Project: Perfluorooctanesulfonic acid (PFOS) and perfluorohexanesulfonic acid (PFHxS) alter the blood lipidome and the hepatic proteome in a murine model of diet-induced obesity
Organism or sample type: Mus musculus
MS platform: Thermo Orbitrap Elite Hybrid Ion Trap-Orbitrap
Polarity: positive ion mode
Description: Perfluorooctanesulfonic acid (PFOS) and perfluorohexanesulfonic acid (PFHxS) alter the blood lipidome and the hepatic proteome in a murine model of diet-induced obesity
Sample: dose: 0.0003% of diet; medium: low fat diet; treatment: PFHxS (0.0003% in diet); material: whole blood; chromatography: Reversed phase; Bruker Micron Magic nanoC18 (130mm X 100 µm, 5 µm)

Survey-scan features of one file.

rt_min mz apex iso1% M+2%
26.58 503.306 9.0e2 - -
26.58 645.700 8.8e2 - -
26.58 761.401 6.5e2 77 -
26.58 591.359 6.2e2 - -
26.61 640.025 1.1e3 - -
26.61 610.674 8.9e2 - -
26.61 511.303 7.5e2 - -
26.61 633.700 7.4e2 - -
26.61 718.884 6.4e2 - -
26.61 644.048 5.2e2 84 -
26.61 784.422 5.1e2 - -
26.63 632.697 2.9e3 80 -
26.63 638.373 1.9e3 76 -
26.63 655.035 1.1e3 - -
26.63 785.955 8.7e2 - -
26.66 647.373 3.0e3 - -
26.66 624.032 1.1e3 - -
26.66 517.962 9.1e2 - -
26.66 787.932 6.4e2 - -
26.66 759.222 5.4e2 - -
26.68 495.959 2.0e3 83 -
26.68 618.691 1.3e3 - -
26.68 501.635 1.2e3 - -
26.68 508.962 8.8e2 88 -
26.68 503.286 8.1e2 106 -
26.68 762.408 7.7e2 - -
26.68 747.900 5.1e2 - -
26.72 751.948 1.3e4 81 -
26.72 762.939 4.6e3 76 -
26.72 760.461 3.9e3 79 -
26.72 949.546 8.3e2 - -
26.72 783.413 5.9e2 - -
26.75 765.417 1.7e3 73 -
26.75 640.693 7.5e2 - -
26.75 502.304 5.3e2 - -
26.75 730.353 5.2e2 - -
26.77 754.426 5.5e3 70 -
26.77 648.042 1.5e3 - -
26.77 654.700 1.4e3 - -
26.77 660.375 1.1e3 88 -
